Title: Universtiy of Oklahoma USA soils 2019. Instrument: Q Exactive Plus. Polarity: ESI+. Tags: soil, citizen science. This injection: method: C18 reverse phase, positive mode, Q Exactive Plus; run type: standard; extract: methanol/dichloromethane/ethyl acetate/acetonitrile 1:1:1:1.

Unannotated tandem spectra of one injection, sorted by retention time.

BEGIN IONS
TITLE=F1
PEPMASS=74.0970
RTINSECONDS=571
74.0969 100
56.0502 27
57.0705 2
57.0343 2
END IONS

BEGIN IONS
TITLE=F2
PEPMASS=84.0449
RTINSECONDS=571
57.0535 100
84.0448 74
56.0502 57
END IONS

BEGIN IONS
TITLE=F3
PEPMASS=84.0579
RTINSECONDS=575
57.0535 100
56.0502 52
84.0562 47
END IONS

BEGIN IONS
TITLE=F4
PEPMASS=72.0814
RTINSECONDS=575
72.0813 100
55.0549 30
57.0580 11
56.0501 3
55.0186 2
54.0345 2
END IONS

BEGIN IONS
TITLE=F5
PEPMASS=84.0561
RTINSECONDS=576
57.0535 100
84.0562 61
56.0502 58
END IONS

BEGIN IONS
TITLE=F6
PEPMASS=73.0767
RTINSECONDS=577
73.0765 100
56.0502 68
56.0582 12
64.0602 3
55.3612 3
END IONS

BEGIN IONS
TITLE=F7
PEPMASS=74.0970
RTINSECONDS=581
74.0969 100
56.0502 41
57.0706 3
57.0342 2
END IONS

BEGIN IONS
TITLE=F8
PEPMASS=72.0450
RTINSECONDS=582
55.0549 100
72.0449 71
57.0580 41
55.0186 10
54.0345 8
56.0502 7
53.0393 5
70.0656 5
END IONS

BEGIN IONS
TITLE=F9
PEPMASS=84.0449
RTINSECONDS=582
57.0535 100
84.0448 67
56.0502 51
END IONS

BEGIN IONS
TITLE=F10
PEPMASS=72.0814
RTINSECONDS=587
72.0813 100
55.0549 27
57.0580 12
55.0185 3
54.0345 2
56.0500 2
70.5005 1
70.0657 1
END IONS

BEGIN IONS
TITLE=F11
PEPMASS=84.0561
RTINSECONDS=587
57.0535 100
56.0502 55
84.0562 52
END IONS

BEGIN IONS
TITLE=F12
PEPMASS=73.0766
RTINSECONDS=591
73.0766 100
56.0502 69
END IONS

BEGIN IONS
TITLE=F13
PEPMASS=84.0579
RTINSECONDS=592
57.0535 100
84.0562 57
56.0502 53
END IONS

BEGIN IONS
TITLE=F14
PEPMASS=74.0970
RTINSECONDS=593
74.0969 100
56.0502 55
57.0342 3
57.0706 2
END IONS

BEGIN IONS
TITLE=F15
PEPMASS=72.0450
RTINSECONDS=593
55.0549 100
72.0449 54
57.0580 38
55.0186 10
56.0502 8
54.0346 6
70.0658 5
53.0393 4
END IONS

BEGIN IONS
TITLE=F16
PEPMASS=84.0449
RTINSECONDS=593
57.0535 100
84.0449 66
56.0502 51
END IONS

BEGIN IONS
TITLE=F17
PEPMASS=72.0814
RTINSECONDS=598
72.0813 100
55.0549 27
57.0580 10
55.0186 2
56.0502 2
53.0393 1
54.0345 1
END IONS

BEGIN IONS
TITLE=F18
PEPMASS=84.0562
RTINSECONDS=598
57.0535 100
84.0563 56
56.0502 54
END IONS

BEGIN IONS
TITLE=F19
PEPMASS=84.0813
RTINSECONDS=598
57.0535 100
56.0502 52
84.0812 33
END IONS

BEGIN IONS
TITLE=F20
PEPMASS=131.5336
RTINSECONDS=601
86.0968 100
END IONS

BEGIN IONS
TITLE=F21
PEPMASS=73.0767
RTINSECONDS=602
73.0765 100
56.0502 64
56.0584 8
END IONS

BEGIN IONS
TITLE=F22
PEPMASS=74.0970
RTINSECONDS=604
74.0969 100
56.0502 58
57.0342 4
END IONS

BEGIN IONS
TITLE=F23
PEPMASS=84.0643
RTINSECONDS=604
57.0535 100
84.0642 68
56.0502 50
END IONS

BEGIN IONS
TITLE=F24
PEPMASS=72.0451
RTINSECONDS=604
55.0550 100
72.0450 46
57.0580 35
55.0186 12
56.0502 7
54.0347 5
53.0392 5
END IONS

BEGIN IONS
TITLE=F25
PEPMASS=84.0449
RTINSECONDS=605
57.0535 100
84.0449 72
56.0502 56
67.0298 4
END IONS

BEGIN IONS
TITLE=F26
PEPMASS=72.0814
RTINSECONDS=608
72.0813 100
55.0549 24
57.0580 11
55.0186 3
56.0502 2
70.0657 1
53.0394 1
54.0345 1
END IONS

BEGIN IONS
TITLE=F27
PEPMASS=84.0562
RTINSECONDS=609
57.0535 100
84.0562 70
56.0502 59
67.0297 5
END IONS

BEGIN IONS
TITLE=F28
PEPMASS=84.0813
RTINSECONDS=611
57.0535 100
56.0502 53
84.0812 42
END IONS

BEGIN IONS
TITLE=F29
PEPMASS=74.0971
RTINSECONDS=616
74.0969 100
56.0502 55
57.0342 4
END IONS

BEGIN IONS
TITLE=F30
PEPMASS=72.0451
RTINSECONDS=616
55.0549 100
72.0449 44
57.0580 44
55.0185 13
56.0502 9
53.0392 4
END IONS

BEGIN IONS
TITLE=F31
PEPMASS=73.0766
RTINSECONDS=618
73.0765 100
56.0502 60
END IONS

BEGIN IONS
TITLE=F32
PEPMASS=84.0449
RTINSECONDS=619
57.0535 100
84.0449 71
56.0502 56
67.0549 5
END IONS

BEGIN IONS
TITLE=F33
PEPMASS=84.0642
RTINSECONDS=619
57.0535 100
84.0642 78
56.0502 56
67.0548 5
67.0296 5
END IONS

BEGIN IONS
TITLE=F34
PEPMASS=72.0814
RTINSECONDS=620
72.0813 100
55.0549 24
57.0580 10
55.0186 4
56.0502 2
END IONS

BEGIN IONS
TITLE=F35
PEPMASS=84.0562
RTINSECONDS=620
57.0535 100
84.0562 66
56.0502 56
67.0296 5
67.0548 4
END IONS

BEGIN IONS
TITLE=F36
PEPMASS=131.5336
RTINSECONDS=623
86.0968 100
105.0453 5
72.0813 5
END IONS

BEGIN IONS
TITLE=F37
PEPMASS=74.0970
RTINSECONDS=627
74.0969 100
56.0502 43
57.0342 2
57.0706 2
END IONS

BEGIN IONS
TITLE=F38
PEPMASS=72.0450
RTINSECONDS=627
55.0549 100
72.0449 50
57.0580 44
55.0186 17
56.0502 8
53.0393 4
70.0657 4
END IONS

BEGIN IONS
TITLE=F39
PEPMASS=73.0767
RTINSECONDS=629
73.0766 100
56.0502 63
END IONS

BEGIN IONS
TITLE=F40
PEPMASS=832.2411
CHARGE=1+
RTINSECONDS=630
91.0577 100
355.0691 95
299.0606 72
73.0473 44
239.0942 37
114.0735 35
167.0552 34
285.0084 28
225.0424 27
221.0842 18
149.0445 18
344.9744 17
283.0302 16
359.0275 14
END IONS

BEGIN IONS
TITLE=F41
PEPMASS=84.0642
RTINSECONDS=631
57.0535 100
84.0643 84
56.0502 57
67.0297 6
67.0548 6
END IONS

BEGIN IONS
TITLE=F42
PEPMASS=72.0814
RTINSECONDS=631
72.0813 100
55.0550 26
57.0580 12
55.0186 3
56.0503 2
70.0657 1
53.0392 1
END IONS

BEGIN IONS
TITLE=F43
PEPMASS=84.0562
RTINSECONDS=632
57.0535 100
84.0562 73
56.0502 52
67.0549 5
67.0295 5
END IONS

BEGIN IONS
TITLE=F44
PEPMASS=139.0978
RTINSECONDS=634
139.0978 100
122.0715 44
97.0765 30
56.0502 22
98.0479 19
70.0657 16
98.0718 15
112.0868 14
96.0809 14
80.0500 12
69.0454 9
81.0453 9
122.0967 9
95.0608 8
END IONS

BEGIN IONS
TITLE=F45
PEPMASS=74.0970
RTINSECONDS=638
74.0969 100
56.0502 42
57.0342 2
57.0706 2
END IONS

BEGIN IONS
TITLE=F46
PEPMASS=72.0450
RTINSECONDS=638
55.0549 100
57.0580 41
72.0450 38
55.0186 16
56.0502 7
53.0394 5
END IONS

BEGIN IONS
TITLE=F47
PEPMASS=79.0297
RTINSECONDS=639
52.0189 100
79.0295 13
END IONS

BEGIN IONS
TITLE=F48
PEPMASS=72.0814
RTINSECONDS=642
72.0813 100
55.0549 24
57.0580 10
55.0186 4
56.0502 1
70.0656 1
53.0393 1
END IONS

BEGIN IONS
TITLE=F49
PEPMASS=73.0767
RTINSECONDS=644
73.0765 100
56.0502 62
END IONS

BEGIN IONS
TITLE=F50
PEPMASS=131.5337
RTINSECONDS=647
86.0968 100
END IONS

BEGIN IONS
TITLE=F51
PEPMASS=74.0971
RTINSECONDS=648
74.0970 100
56.0502 34
57.0342 2
57.0706 1
END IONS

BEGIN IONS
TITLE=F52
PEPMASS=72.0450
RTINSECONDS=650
55.0550 100
57.0580 40
72.0450 35
55.0186 16
56.0502 9
END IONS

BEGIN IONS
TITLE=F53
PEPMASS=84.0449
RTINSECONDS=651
57.0535 100
84.0449 86
56.0502 61
67.0549 7
67.0296 5
END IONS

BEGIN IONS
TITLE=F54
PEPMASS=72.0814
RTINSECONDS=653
72.0813 100
55.0550 25
57.0580 11
55.0186 5
56.0502 2
53.0393 1
END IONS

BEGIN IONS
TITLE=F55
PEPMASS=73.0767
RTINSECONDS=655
73.0766 100
56.0502 66
END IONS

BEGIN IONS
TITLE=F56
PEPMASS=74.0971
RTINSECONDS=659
74.0969 100
56.0502 35
57.0342 3
57.0706 1
END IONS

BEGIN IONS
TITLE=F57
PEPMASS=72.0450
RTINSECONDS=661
55.0550 100
57.0580 41
72.0449 39
55.0186 21
56.0502 8
70.0657 7
END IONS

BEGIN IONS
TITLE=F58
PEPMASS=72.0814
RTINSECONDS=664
72.0813 100
55.0550 26
57.0580 11
55.0186 5
56.0502 2
END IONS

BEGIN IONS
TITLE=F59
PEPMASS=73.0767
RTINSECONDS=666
73.0765 100
56.0502 74
END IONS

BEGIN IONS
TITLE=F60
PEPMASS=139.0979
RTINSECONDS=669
139.0977 100
122.0714 59
97.0765 38
56.0502 27
98.0716 23
112.0871 20
98.0482 16
70.0656 12
95.0608 12
55.0550 11
81.0452 11
72.0814 11
122.0795 9
122.0966 9
END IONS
